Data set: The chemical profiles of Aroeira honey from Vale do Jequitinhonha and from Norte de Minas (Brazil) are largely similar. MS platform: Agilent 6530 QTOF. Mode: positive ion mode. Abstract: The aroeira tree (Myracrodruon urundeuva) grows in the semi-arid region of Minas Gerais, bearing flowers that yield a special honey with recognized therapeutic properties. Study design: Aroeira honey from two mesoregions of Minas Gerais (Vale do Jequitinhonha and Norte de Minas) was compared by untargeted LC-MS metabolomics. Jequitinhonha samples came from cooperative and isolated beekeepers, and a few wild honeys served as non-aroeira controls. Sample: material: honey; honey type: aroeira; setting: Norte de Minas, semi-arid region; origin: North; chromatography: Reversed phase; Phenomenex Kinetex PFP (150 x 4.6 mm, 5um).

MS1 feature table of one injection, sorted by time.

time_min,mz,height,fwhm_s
2.46,282.076,3.9e3,7
2.46,307.012,2.9e3,5
2.46,653.193,2.0e3,8
2.46,102.092,1.9e3,3
2.46,152.986,1.8e3,8
2.46,492.141,1.2e3,6
2.46,430.155,1.2e3,4
2.46,130.086,9.9e2,6
2.47,364.080,4.6e3,4
2.47,263.062,4.5e3,5
2.47,605.176,4.4e3,6
2.47,274.108,4.2e3,6
2.47,266.124,3.9e3,9
2.47,515.145,3.8e3,3
2.47,155.024,3.2e3,7
2.47,345.104,2.3e3,4
2.47,434.619,2.2e3,3
2.47,344.086,1.9e3,5
2.47,677.199,1.7e3,4
2.47,630.225,1.7e3,6
2.47,238.072,1.6e3,5
2.47,140.044,1.5e3,5
2.47,345.059,1.3e3,5
2.47,245.113,1.3e3,6
2.47,920.287,1.2e3,6
2.48,107.050,4.4e3,7
2.48,179.070,3.7e3,4
2.48,489.102,3.6e3,3
2.48,361.154,3.6e3,9
2.48,155.030,3.2e3,5
2.48,129.054,3.0e3,6
2.48,133.063,2.7e3,6
2.48,141.055,2.4e3,6
2.48,105.070,2.0e3,5
2.48,213.080,1.9e3,7
2.48,280.054,1.9e3,6
2.48,196.062,1.5e3,3
2.48,275.114,1.3e3,4
2.48,577.107,1.3e3,7
2.48,157.011,1.2e3,4
2.48,151.076,1.2e3,5
2.48,685.195,1.1e3,4
2.48,667.251,1.0e3,3
2.49,757.240,4.4e3,4
2.49,180.087,4.3e3,10
2.49,311.074,3.5e3,5
2.49,256.082,3.0e3,7
2.49,137.022,2.9e3,5
2.49,113.023,2.9e3,6
2.49,255.096,2.9e3,7
2.49,121.064,2.8e3,5
2.49,113.070,2.4e3,4
2.49,117.055,2.3e3,10
2.49,131.049,2.2e3,5
2.49,405.139,2.0e3,3
2.49,217.050,2.0e3,4
2.49,811.275,1.7e3,6
2.49,179.035,1.6e3,3
2.49,379.034,1.6e3,3
2.49,175.038,1.5e3,6
2.49,261.099,1.4e3,4
2.49,835.249,1.3e3,4
2.49,455.116,1.2e3,4
2.49,631.217,1.1e3,6
2.49,198.098,1.1e3,5
2.49,205.053,4.7e3,3
2.49,403.124,4.3e3,5
2.49,541.151,4.2e3,5
2.49,137.060,4.1e3,6
2.49,195.065,3.9e3,5
2.49,153.055,3.9e3,6
2.49,119.049,3.5e3,5
2.49,729.245,3.5e3,4
2.49,282.118,3.4e3,4
2.49,901.281,3.3e3,4
2.49,101.024,2.9e3,6
2.49,369.117,2.9e3,5
2.49,649.220,2.7e3,7
2.49,351.108,2.4e3,4
2.49,613.194,2.4e3,6
2.49,143.033,2.4e3,9
2.49,173.043,2.0e3,4
2.49,175.041,2.0e3,5
2.49,185.042,2.0e3,4
2.49,187.063,1.8e3,7
2.49,167.071,1.7e3,8
2.49,469.167,1.7e3,6
2.49,565.174,1.6e3,6
2.49,1063.336,1.4e3,5
2.49,157.050,1.4e3,5
2.49,891.299,1.2e3,3
2.49,103.055,1.1e3,3
2.49,435.019,1.1e3,4
2.49,450.163,1.0e3,4
2.50,246.098,4.6e3,6
2.50,189.055,3.9e3,5
2.50,559.166,3.6e3,4
2.50,243.086,3.3e3,6
2.50,208.063,2.2e3,7
2.50,183.064,2.1e3,6
2.50,919.293,1.9e3,5
2.50,721.219,1.8e3,4
2.50,105.071,1.7e3,6
2.50,197.046,1.5e3,4
2.50,423.149,1.4e3,3
2.50,138.060,1.3e3,3
2.50,136.051,1.3e3,4
2.50,617.170,1.3e3,6
2.50,168.068,1.2e3,4
2.50,453.092,1.1e3,3
2.50,463.068,1.0e3,3
2.50,387.128,9.9e2,3
2.51,121.029,2.4e3,9
2.51,186.077,2.2e3,8
2.51,421.135,2.1e3,6
2.51,123.080,1.2e3,5
2.52,276.109,4.2e3,5
2.52,1481.466,1.3e3,3
2.52,453.172,1.1e3,5
2.53,666.246,4.1e3,9
2.53,144.066,3.3e3,15
2.53,1157.360,3.2e3,5
2.53,296.135,2.4e3,5
2.53,797.233,1.5e3,6
2.54,687.179,4.2e3,6
2.54,1319.412,2.2e3,5
2.54,1643.514,1.0e3,3
2.54,1163.352,9.9e2,3
2.54,204.087,4.4e3,12
2.54,103.039,1.6e3,13
2.54,428.179,1.2e3,9
2.54,1001.304,1.1e3,3
2.54,1244.388,1.1e3,3
2.54,1173.357,1.0e3,4
2.55,216.123,2.2e3,4
2.55,338.158,2.0e3,5
2.55,264.143,1.9e3,3
2.55,100.076,1.5e3,4
2.55,280.137,1.4e3,3
2.55,1091.333,1.3e3,6
2.55,930.796,1.3e3,8
2.55,319.132,1.1e3,6
2.56,606.189,2.5e3,5
2.56,384.084,2.1e3,5
2.56,320.144,1.6e3,5
2.56,306.120,1.5e3,7
2.56,1262.392,1.4e3,6
2.56,1011.306,1.4e3,9
2.56,1172.355,1.3e3,4
2.56,1108.326,1.3e3,6
2.56,1253.385,1.2e3,4
2.57,185.042,4.0e3,3
2.57,522.203,3.2e3,6
2.57,205.055,2.9e3,5
2.57,166.055,2.7e3,4
2.57,300.117,2.7e3,4
2.57,853.255,2.5e3,10
2.57,228.087,2.4e3,3
2.57,871.249,2.4e3,5
2.57,687.720,2.3e3,4
2.57,234.135,2.1e3,4
2.57,329.107,2.0e3,2
2.57,294.121,1.9e3,3
2.57,298.107,1.8e3,4
2.57,155.022,1.6e3,3
2.57,694.190,1.6e3,10
2.57,444.170,1.6e3,7
2.57,526.145,1.5e3,5
2.57,1181.868,1.5e3,7
2.57,577.103,1.3e3,2
2.57,305.083,1.3e3,4
2.57,254.113,1.2e3,4
2.57,775.216,1.2e3,6
2.57,856.243,1.2e3,5
2.57,1082.329,1.1e3,6
2.58,622.168,3.7e3,3
2.58,274.076,3.2e3,5
2.58,210.076,2.6e3,4
2.58,379.119,2.4e3,4
2.58,946.273,2.4e3,9
2.58,452.113,2.3e3,5
2.58,186.969,2.2e3,4
2.58,767.228,2.2e3,6
2.58,1015.303,2.1e3,6
2.58,440.175,2.1e3,6
2.58,1100.841,1.9e3,8
2.58,371.084,1.9e3,3
2.58,1010.305,1.9e3,11
2.58,143.021,1.9e3,3
2.58,848.254,1.8e3,7
2.58,929.284,1.8e3,5
2.58,320.146,1.8e3,4
2.58,364.094,1.8e3,2
2.58,302.136,1.7e3,5
2.58,361.080,1.6e3,6
2.58,202.108,1.6e3,6
2.58,124.995,1.4e3,2
2.58,720.141,1.2e3,8
2.58,497.150,1.2e3,2
2.58,1010.810,1.1e3,8
